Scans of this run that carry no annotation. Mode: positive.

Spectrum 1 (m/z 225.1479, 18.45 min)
(192.9930, 999)  (209.0295, 628)  (166.9805, 255)  (162.9593, 224)
(209.0213, 206)  (122.0337, 121)  (137.0550, 115)  (210.9992, 95)
(75.0254, 95)  (169.0902, 85)

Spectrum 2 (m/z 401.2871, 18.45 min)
(401.2857, 999)  (365.3227, 70)  (347.1923, 68)  (292.0715, 62)
(383.1172, 53)  (355.1705, 51)  (144.0842, 44)  (132.0968, 42)
(356.1612, 34)  (86.0951, 34)

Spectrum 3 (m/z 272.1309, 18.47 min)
(178.1245, 999)  (226.1344, 251)  (124.0751, 203)  (79.0558, 155)
(150.1242, 130)  (156.8879, 114)  (226.1214, 91)  (84.9580, 70)
(118.0692, 66)  (107.0862, 63)

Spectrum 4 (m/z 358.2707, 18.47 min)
(341.1007, 999)  (137.0645, 536)  (86.0936, 461)  (341.0780, 346)
(157.1232, 313)  (174.1517, 275)  (229.0494, 252)  (95.0840, 243)
(198.0863, 234)  (169.0953, 216)

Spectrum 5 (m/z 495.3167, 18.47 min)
(279.2283, 999)  (261.2212, 315)  (297.2365, 306)  (315.2592, 231)
(477.2361, 107)  (83.0533, 89)  (297.2514, 70)  (441.2986, 68)
(423.2776, 67)  (81.0318, 59)

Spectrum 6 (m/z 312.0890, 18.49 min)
(253.0541, 999)  (197.0319, 582)  (271.0587, 443)  (181.0366, 422)
(271.0794, 277)  (266.0976, 146)  (207.0319, 129)  (140.9636, 107)
(138.9866, 106)  (121.0628, 99)

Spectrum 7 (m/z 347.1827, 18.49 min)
(237.0833, 999)  (221.1331, 965)  (133.1011, 599)  (193.1279, 541)
(111.0432, 273)  (255.0822, 207)  (181.0680, 175)  (77.0429, 114)

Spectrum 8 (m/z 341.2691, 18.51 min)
(111.0804, 999)  (228.0978, 579)  (152.0592, 293)  (167.0838, 273)
(91.0557, 252)  (165.0708, 238)  (229.0476, 140)  (109.0665, 138)
(151.0422, 130)  (93.0672, 128)

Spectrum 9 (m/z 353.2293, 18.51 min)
(253.0560, 999)  (261.0798, 902)  (207.0440, 803)  (271.0468, 460)
(271.0615, 345)  (72.9425, 238)  (253.0418, 222)

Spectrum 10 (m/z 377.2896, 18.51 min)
(323.2815, 999)  (305.2477, 893)  (305.2290, 448)  (341.2878, 395)
(207.0735, 369)  (95.0881, 313)  (287.2485, 290)  (81.0729, 269)
(147.1221, 259)  (214.1132, 250)

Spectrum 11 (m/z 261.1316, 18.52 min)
(215.1313, 999)  (187.1337, 554)  (144.0882, 344)  (129.0654, 326)
(171.1012, 317)  (143.0728, 237)  (172.1071, 231)  (146.1010, 213)
(215.1082, 162)  (214.1252, 161)

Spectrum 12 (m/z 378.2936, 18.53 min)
(197.0757, 999)  (182.0512, 720)  (324.2857, 641)  (105.0686, 486)
(81.0745, 481)  (170.0917, 464)  (342.2842, 439)  (79.0576, 317)
(182.0662, 160)  (117.0676, 128)

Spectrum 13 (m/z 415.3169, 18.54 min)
(397.2980, 999)  (379.3036, 651)  (238.1861, 580)  (397.2359, 250)
(284.0701, 211)  (70.0667, 192)  (199.0995, 177)  (397.3161, 166)
(159.1124, 158)  (153.1227, 155)

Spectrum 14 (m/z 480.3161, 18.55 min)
(155.1100, 999)  (277.2251, 599)  (109.1084, 362)  (86.0971, 334)
(281.0562, 325)  (277.2143, 254)  (173.1102, 219)  (295.2192, 214)
(143.0906, 199)  (313.2415, 196)

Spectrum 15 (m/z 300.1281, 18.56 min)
(141.0701, 999)  (169.0625, 481)  (197.0603, 273)  (115.0536, 174)
(300.1266, 79)  (204.0609, 46)  (157.1029, 36)  (254.1329, 30)
(284.0486, 26)  (77.0368, 20)

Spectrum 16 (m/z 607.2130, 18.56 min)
(607.2217, 999)  (410.1302, 322)  (403.1817, 11)

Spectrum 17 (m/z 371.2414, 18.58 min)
(266.9997, 999)  (371.2379, 635)  (250.9694, 536)  (73.0485, 323)
(355.0678, 273)  (265.0202, 214)  (248.9892, 193)  (281.0518, 190)
(178.9668, 98)  (206.9947, 85)

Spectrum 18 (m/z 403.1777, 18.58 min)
(385.0742, 999)  (403.1810, 941)  (295.0762, 664)  (239.0376, 535)
(257.0705, 261)  (313.0929, 216)  (185.1421, 111)  (92.0461, 78)
(367.1388, 78)  (296.0681, 70)

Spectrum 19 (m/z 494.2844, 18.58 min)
(494.2781, 999)  (335.1861, 251)  (381.1978, 210)  (268.1107, 208)
(305.1363, 137)  (155.0242, 97)  (268.1260, 96)  (305.1567, 68)
(120.0772, 43)

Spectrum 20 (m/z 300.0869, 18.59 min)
(141.0687, 999)  (169.0638, 453)  (115.0546, 262)  (197.0672, 128)
(197.0542, 89)  (254.1292, 80)  (131.0826, 73)  (151.0491, 45)
(232.0634, 42)  (77.0398, 40)

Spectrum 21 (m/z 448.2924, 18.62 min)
(448.2871, 999)  (412.2648, 479)  (279.2355, 473)  (136.0639, 385)
(134.0471, 273)  (116.0318, 203)  (109.1037, 197)  (243.2111, 147)
(135.1105, 55)  (88.0377, 44)

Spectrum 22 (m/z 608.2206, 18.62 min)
(608.2161, 999)  (411.1518, 67)  (606.2606, 55)  (70.0672, 19)

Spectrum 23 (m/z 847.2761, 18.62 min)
(847.2744, 999)  (205.0493, 100)  (651.1960, 55)  (397.2290, 29)
(650.2150, 9)  (437.1240, 8)

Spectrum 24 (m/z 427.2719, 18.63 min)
(295.1037, 999)  (136.0380, 339)  (145.0250, 175)

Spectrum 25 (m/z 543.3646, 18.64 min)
(459.3146, 999)  (525.3477, 949)  (507.3337, 583)  (363.2567, 461)
(216.1282, 406)  (471.3327, 300)  (489.3181, 229)  (441.3150, 218)
(142.0871, 165)  (471.3020, 150)

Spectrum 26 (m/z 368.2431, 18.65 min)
(332.2260, 999)  (350.2354, 239)  (208.0908, 113)  (206.1132, 92)
(244.1760, 84)  (162.0924, 82)  (164.1073, 73)  (244.1589, 56)
(350.2063, 53)  (163.0935, 46)

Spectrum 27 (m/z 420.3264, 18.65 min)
(339.2590, 999)  (339.2370, 899)  (357.2546, 615)  (188.0782, 595)
(165.0893, 558)  (163.0719, 554)  (275.2072, 540)  (125.1053, 485)
(119.0894, 414)  (162.0669, 414)

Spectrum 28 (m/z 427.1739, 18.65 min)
(427.1714, 999)  (409.1603, 37)  (381.2302, 35)  (324.0523, 11)

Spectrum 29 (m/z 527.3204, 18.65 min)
(527.3130, 999)  (349.2675, 104)  (299.1941, 102)  (347.2554, 97)
(86.0982, 80)  (331.0786, 76)  (331.0927, 76)  (240.1527, 43)
(186.1083, 28)  (412.2907, 28)

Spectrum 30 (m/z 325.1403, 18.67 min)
(193.1351, 999)  (133.1043, 553)  (105.0737, 246)

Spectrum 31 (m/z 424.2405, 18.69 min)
(149.0232, 999)  (120.0874, 538)  (127.9564, 370)  (163.1215, 209)

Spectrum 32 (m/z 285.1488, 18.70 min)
(153.9960, 999)  (121.0282, 243)  (183.0245, 218)  (239.0871, 175)
(151.0744, 165)  (163.0444, 111)  (111.9875, 85)  (172.1357, 79)
(141.0679, 64)  (133.0653, 62)

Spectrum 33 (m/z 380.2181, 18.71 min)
(136.0424, 999)  (362.2776, 710)  (318.2419, 512)  (108.0442, 507)
(293.0081, 393)  (210.0890, 333)  (194.0925, 320)  (193.1317, 319)
(312.1201, 304)  (221.1216, 256)

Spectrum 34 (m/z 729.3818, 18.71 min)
(263.1409, 999)  (467.2416, 142)  (297.2408, 128)  (354.1667, 123)
(70.0676, 106)  (376.2222, 82)  (86.0969, 71)  (279.2321, 67)
(333.2600, 62)  (326.1708, 57)

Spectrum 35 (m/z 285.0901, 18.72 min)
(153.9977, 999)  (183.0242, 343)  (239.0915, 285)  (111.9881, 196)
(197.0381, 96)  (239.0756, 85)  (121.0257, 76)  (133.0610, 63)
(114.9905, 59)  (171.0269, 54)

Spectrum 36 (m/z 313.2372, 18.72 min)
(298.1471, 999)  (282.1184, 605)  (297.1386, 403)  (253.1140, 144)
(283.1213, 140)  (182.0875, 122)  (91.0551, 86)  (297.1228, 78)
(296.1315, 78)  (67.0576, 74)

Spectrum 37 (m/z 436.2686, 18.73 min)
(124.0418, 999)  (175.0720, 518)  (436.2672, 394)  (235.0988, 248)
(155.1040, 185)  (67.0568, 166)  (163.0792, 138)  (149.0205, 132)
(137.0590, 126)  (93.0698, 117)

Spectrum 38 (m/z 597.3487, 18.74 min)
(279.2324, 999)  (333.2599, 820)  (297.2465, 751)  (261.2241, 521)
(297.2322, 298)  (315.2424, 266)  (191.0657, 159)  (261.1026, 149)
(151.0378, 142)  (173.1214, 121)

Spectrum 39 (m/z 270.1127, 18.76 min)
(167.0579, 999)  (105.0339, 947)  (77.0410, 543)  (224.0999, 348)
(140.0530, 245)  (120.0803, 170)  (151.0421, 127)  (115.0554, 111)
(182.0757, 105)  (140.0417, 76)

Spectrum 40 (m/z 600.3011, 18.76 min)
(600.2983, 999)  (263.1453, 348)  (338.1819, 197)  (70.0677, 144)
(485.2575, 142)  (457.2401, 138)  (205.0981, 92)  (174.0855, 85)
(217.1221, 63)  (130.0899, 49)

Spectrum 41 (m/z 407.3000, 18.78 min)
(407.2966, 999)  (371.2761, 452)  (279.2268, 261)  (353.2666, 196)
(175.0710, 138)  (147.1186, 126)  (119.0849, 114)  (95.0833, 102)

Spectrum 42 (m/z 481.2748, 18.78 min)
(481.2812, 999)  (144.1024, 255)  (296.2297, 210)  (195.1374, 85)
(250.1479, 64)  (291.1592, 52)  (70.0666, 51)  (278.2288, 51)
(86.0986, 38)  (81.0736, 37)

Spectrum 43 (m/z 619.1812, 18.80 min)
(619.1858, 999)  (424.1107, 102)  (487.2699, 97)  (424.0887, 23)
(424.1225, 17)

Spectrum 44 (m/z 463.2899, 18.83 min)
(295.2294, 999)  (277.2170, 880)  (223.1735, 297)  (147.1151, 289)
(445.1257, 224)  (163.1448, 203)  (313.2418, 188)  (445.3029, 168)
(81.0728, 155)  (281.0600, 133)

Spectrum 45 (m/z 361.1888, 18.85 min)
(261.1378, 999)  (361.1835, 716)  (219.0922, 299)  (246.1094, 278)
(300.1326, 263)  (271.1321, 250)  (343.1918, 234)  (257.1025, 203)
(247.1190, 179)  (299.1617, 175)

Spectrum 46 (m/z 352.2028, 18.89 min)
(352.1999, 999)  (237.1250, 778)  (236.1177, 468)  (195.0912, 151)
(282.1634, 98)  (222.0957, 91)  (222.1068, 70)  (221.1004, 52)
(197.1063, 41)  (183.0950, 32)

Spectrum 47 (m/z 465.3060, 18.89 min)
(279.2333, 999)  (297.2484, 385)  (195.1416, 141)  (149.1300, 141)
(447.3344, 122)  (95.0884, 106)  (261.2340, 105)  (397.2716, 101)
(279.1690, 97)  (161.1313, 92)

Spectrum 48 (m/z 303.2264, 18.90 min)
(95.0493, 999)  (189.1687, 845)  (211.0894, 447)  (93.0686, 395)
(157.0154, 385)  (79.0534, 365)  (112.9273, 327)  (114.9451, 220)
(82.9396, 187)  (67.0590, 168)

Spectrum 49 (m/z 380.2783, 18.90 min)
(380.2742, 999)  (221.1227, 243)  (179.0786, 219)  (181.0978, 157)
(281.1249, 156)  (235.1598, 143)  (87.0995, 87)  (102.1299, 47)
(249.1174, 37)  (149.0000, 28)

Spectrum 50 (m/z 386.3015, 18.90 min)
(86.0974, 999)  (199.1777, 637)  (160.1330, 404)  (227.1690, 287)
(273.2096, 86)  (69.0718, 79)  (340.1000, 64)  (270.1276, 57)
(160.1483, 55)  (322.0966, 47)

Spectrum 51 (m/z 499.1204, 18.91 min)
(337.0644, 999)  (93.0686, 183)  (337.0792, 174)

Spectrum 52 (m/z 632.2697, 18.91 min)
(181.0484, 999)  (417.1659, 910)  (632.2736, 746)  (263.0949, 602)
(443.1342, 469)  (417.1461, 455)  (231.0809, 451)  (326.1248, 268)
(167.0709, 96)  (153.0548, 92)

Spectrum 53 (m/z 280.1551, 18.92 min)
(120.0803, 999)  (149.0230, 327)  (150.0280, 301)  (206.0771, 273)
(103.0549, 196)  (234.0750, 182)  (166.0844, 118)  (234.1425, 68)
(201.0435, 67)  (202.0517, 51)

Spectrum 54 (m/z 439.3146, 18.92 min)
(253.0542, 999)  (379.2378, 917)  (421.2897, 322)  (403.2356, 315)
(293.2267, 269)  (259.1644, 253)  (228.0094, 237)

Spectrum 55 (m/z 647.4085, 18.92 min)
(647.4010, 999)  (365.3158, 450)  (348.2932, 235)  (365.3307, 165)
(367.1863, 60)  (175.1476, 42)  (443.3096, 33)  (263.0960, 25)
(131.0874, 18)

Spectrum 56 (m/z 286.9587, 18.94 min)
(98.9836, 999)  (160.9772, 526)  (162.9769, 388)  (80.9719, 336)
(63.0034, 307)  (64.9974, 234)  (125.0050, 185)  (111.0031, 117)
(224.9733, 83)  (224.9584, 83)

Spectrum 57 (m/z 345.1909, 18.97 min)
(328.0849, 999)  (72.0822, 351)  (186.1496, 314)  (253.0844, 219)
(209.0663, 199)  (153.0581, 171)  (69.0673, 76)  (203.1423, 65)
(55.0542, 34)

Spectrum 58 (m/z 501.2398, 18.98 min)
(501.2435, 999)  (333.1731, 515)  (251.0903, 101)  (237.0782, 56)
(369.1940, 53)  (369.2062, 53)  (351.1841, 51)  (291.1664, 47)
(455.2038, 39)  (70.0666, 38)

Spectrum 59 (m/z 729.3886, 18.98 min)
(297.2470, 999)  (279.2254, 886)  (315.2518, 821)  (333.2501, 473)
(465.3134, 447)  (333.2717, 331)  (279.2401, 258)  (614.2648, 193)
(597.3215, 190)  (297.2259, 89)

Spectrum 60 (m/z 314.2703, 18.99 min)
(265.0181, 999)  (136.1122, 337)  (123.0821, 320)  (172.1174, 284)
(167.0667, 280)  (120.0843, 237)  (284.1583, 122)  (131.0826, 83)
(51.9444, 52)

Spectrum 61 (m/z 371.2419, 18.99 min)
(266.9994, 999)  (355.0701, 392)  (250.9664, 390)  (73.0486, 340)
(281.0497, 200)  (248.9892, 180)  (265.0193, 166)  (222.9361, 94)
(371.2368, 71)  (207.0346, 70)

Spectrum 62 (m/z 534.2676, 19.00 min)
(391.1956, 999)  (391.1803, 388)  (516.3309, 255)  (462.3422, 181)
(220.1108, 166)  (349.1685, 157)  (369.1251, 108)  (341.1548, 104)

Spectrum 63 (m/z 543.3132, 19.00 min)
(543.3094, 999)  (229.1061, 85)  (453.2249, 80)  (481.2670, 41)
(480.1624, 41)

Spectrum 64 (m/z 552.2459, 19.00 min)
(296.1063, 999)  (324.1010, 954)  (195.0566, 826)  (437.1860, 427)
(324.0856, 405)  (167.0590, 355)  (552.2428, 144)  (437.1505, 128)
(223.0723, 122)  (264.0882, 100)

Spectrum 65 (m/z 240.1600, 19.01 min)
(138.0945, 999)  (194.1536, 381)  (154.0713, 226)  (138.0866, 143)
(84.9593, 112)  (126.0915, 68)  (55.9384, 45)

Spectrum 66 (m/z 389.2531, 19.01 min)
(356.0649, 999)  (268.0019, 509)  (267.0010, 508)  (371.2415, 266)
(335.2247, 253)  (281.0528, 232)  (335.2583, 211)  (251.9599, 183)
(81.0725, 155)  (389.2574, 136)

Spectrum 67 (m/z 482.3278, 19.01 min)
(279.2351, 999)  (297.2425, 519)  (333.2623, 398)  (261.2178, 335)
(226.1157, 156)  (279.2611, 139)  (196.1387, 116)  (195.1355, 116)
(315.2668, 110)  (161.1382, 79)

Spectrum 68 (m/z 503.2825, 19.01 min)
(335.1876, 999)  (371.2123, 701)  (352.1813, 256)  (244.1220, 213)
(221.0733, 203)  (485.2551, 200)  (353.1924, 171)  (307.1372, 159)
(281.0610, 152)  (395.1349, 90)

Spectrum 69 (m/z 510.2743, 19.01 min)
(282.1199, 999)  (510.2767, 896)  (195.1418, 831)  (295.2299, 681)
(439.2850, 665)  (395.2199, 630)  (155.1078, 592)  (277.2201, 528)
(171.0979, 519)  (149.1300, 484)

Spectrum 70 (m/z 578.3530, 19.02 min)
(407.2691, 999)  (144.1001, 946)  (294.1814, 673)  (435.2655, 600)
(86.0979, 352)  (435.2461, 288)  (322.1767, 260)  (181.0999, 210)
(407.2498, 151)  (209.0878, 125)

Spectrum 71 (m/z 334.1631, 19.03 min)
(175.0706, 999)  (79.0546, 672)  (288.1159, 481)  (86.0991, 263)
(55.0595, 140)

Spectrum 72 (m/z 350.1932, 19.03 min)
(350.1911, 999)  (235.1094, 246)  (193.0706, 148)  (234.1049, 109)
(202.1230, 101)  (163.1441, 91)  (133.0980, 82)  (235.1202, 82)
(193.0843, 49)  (187.1090, 49)

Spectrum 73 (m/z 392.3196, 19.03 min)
(149.0250, 999)  (150.0273, 484)  (374.3181, 125)  (392.3166, 79)
(70.0691, 50)  (359.0783, 38)  (309.2556, 35)  (309.2705, 35)
(121.0229, 33)  (107.0811, 31)

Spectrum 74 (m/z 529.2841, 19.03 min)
(529.2909, 999)  (467.1921, 376)  (380.1207, 339)  (382.1719, 226)
(141.0554, 69)

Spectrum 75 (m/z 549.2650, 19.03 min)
(503.2518, 999)  (371.2065, 643)  (429.1998, 231)

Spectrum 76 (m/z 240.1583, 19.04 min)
(194.1520, 999)  (138.0922, 421)  (191.0014, 156)  (95.0112, 110)
(155.0085, 94)  (126.0860, 85)  (73.0334, 48)  (67.0515, 31)

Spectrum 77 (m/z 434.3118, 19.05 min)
(380.2675, 999)  (279.2280, 571)  (398.2914, 511)  (380.2868, 500)
(120.0627, 468)  (165.1302, 329)  (229.0356, 129)

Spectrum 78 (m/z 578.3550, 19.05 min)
(144.1010, 999)  (294.1827, 788)  (407.2585, 756)  (435.2596, 636)
(86.0967, 530)  (435.2814, 440)  (322.1752, 356)  (181.0989, 210)
(199.1766, 169)  (209.0954, 164)

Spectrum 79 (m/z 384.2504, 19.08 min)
(86.0985, 999)  (160.1336, 734)  (84.0498, 273)  (197.1245, 228)
(267.0697, 221)  (69.0731, 214)  (268.0739, 177)  (348.1116, 152)
(348.1406, 152)  (105.0658, 139)

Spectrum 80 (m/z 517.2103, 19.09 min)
(267.0663, 999)  (349.1431, 456)  (211.0380, 225)  (517.2083, 217)
(327.0746, 173)  (367.1458, 149)  (237.0516, 147)  (249.0653, 132)
(397.1527, 119)  (499.2189, 107)

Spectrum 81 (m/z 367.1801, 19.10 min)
(251.0920, 999)  (221.0849, 757)  (195.0670, 745)  (349.1848, 725)
(331.1543, 618)  (225.0769, 364)  (211.0779, 282)  (201.0527, 275)
(153.0240, 240)  (221.1004, 216)

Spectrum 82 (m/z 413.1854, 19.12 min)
(367.1809, 999)  (331.1636, 288)  (181.0604, 213)  (198.1122, 167)
(413.1906, 160)  (301.1419, 137)  (225.0834, 118)  (377.2671, 115)
(330.2422, 108)  (195.0763, 83)

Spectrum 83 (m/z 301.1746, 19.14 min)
(86.1000, 999)  (132.1009, 928)  (119.0765, 881)  (121.0620, 296)

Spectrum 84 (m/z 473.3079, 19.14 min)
(427.1758, 999)  (383.2650, 828)  (231.1302, 367)  (239.9438, 281)
(367.1714, 116)  (322.0915, 108)

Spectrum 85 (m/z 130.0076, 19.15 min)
(77.0401, 999)  (56.0529, 766)  (51.0278, 598)  (84.0443, 512)
(103.0566, 378)  (50.0187, 230)  (60.9901, 218)  (102.0464, 141)
(72.9316, 79)  (56.9647, 35)

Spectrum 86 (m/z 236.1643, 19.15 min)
(149.9125, 999)  (103.0553, 828)  (56.0524, 203)

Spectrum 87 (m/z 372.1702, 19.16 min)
(267.9998, 999)  (356.0658, 558)  (266.9983, 477)  (73.0485, 339)
(251.9626, 320)  (372.1709, 290)  (282.0456, 205)  (249.9853, 113)
(250.0014, 113)  (179.9728, 96)

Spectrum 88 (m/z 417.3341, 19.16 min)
(167.0719, 999)  (399.1851, 869)  (355.1124, 728)  (227.1034, 582)
(72.0815, 492)  (167.0597, 375)  (133.0644, 334)  (206.0541, 277)
(191.0744, 267)  (81.0730, 87)

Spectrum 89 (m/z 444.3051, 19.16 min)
(144.0976, 999)  (257.1920, 588)  (160.1274, 258)  (285.1819, 206)
(86.0960, 151)  (69.0727, 51)  (118.0714, 44)

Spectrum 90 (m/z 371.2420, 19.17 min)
(266.9987, 999)  (250.9688, 441)  (355.0678, 373)  (73.0486, 284)
(265.0200, 163)  (281.0485, 154)  (248.9917, 132)  (222.9376, 109)
(207.0285, 64)  (178.9621, 62)

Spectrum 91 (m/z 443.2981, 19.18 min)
(383.2870, 999)  (256.0769, 817)  (160.1323, 242)  (251.0857, 101)
(86.1084, 59)

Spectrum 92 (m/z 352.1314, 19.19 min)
(306.1489, 999)  (209.0701, 864)  (181.0759, 633)  (237.0662, 532)
(172.1100, 274)  (200.1644, 257)  (154.0647, 203)  (200.1125, 154)
(107.0492, 150)  (127.0526, 123)

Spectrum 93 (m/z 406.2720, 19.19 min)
(219.1440, 999)  (120.0801, 516)  (160.1351, 414)  (86.0944, 304)
(143.0780, 196)  (72.0844, 174)  (107.0862, 169)  (179.0172, 164)
(371.2457, 158)  (317.2206, 146)

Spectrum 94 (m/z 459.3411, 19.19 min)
(441.3313, 999)  (399.2483, 950)  (459.3384, 815)  (381.3142, 743)
(363.1249, 725)  (363.2917, 725)  (441.3032, 599)  (221.0618, 566)
(67.0537, 234)  (72.0839, 81)

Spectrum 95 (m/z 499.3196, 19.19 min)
(499.3191, 999)  (340.2338, 140)  (86.0974, 47)  (159.0867, 32)
(151.0734, 31)

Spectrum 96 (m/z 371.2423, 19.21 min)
(266.9983, 999)  (250.9697, 589)  (73.0480, 392)  (355.0669, 389)
(248.9894, 252)  (265.0237, 216)  (281.0511, 172)  (371.2401, 126)
(207.0325, 109)  (222.9333, 104)

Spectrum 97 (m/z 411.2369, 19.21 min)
(411.2352, 999)  (375.2755, 106)  (235.1462, 103)  (218.1198, 92)
(393.2802, 78)  (72.0835, 66)  (259.1671, 48)  (393.2992, 47)
(253.1578, 40)  (370.0530, 30)

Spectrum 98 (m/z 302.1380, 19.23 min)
(189.0534, 999)  (217.0528, 713)  (111.0151, 595)  (135.1196, 188)

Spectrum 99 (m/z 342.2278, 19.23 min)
(169.1263, 999)  (133.0972, 609)  (183.0913, 520)  (307.1806, 505)
(71.0525, 485)  (123.1119, 426)  (113.0555, 409)  (149.0930, 352)
(139.0779, 340)  (125.0967, 322)

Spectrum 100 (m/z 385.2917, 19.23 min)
(385.2964, 999)  (279.1055, 256)  (349.1410, 223)  (149.9671, 83)
(277.1027, 57)  (129.0507, 39)  (367.1607, 33)  (133.0988, 20)

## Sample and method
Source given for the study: vinegar
MS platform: Agilent 5977B,  TripleTOF5600
Sample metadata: material: commercial vinegar
Data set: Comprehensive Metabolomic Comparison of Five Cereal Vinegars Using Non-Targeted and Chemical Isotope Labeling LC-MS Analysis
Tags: GC-MS, LC-MS
Repository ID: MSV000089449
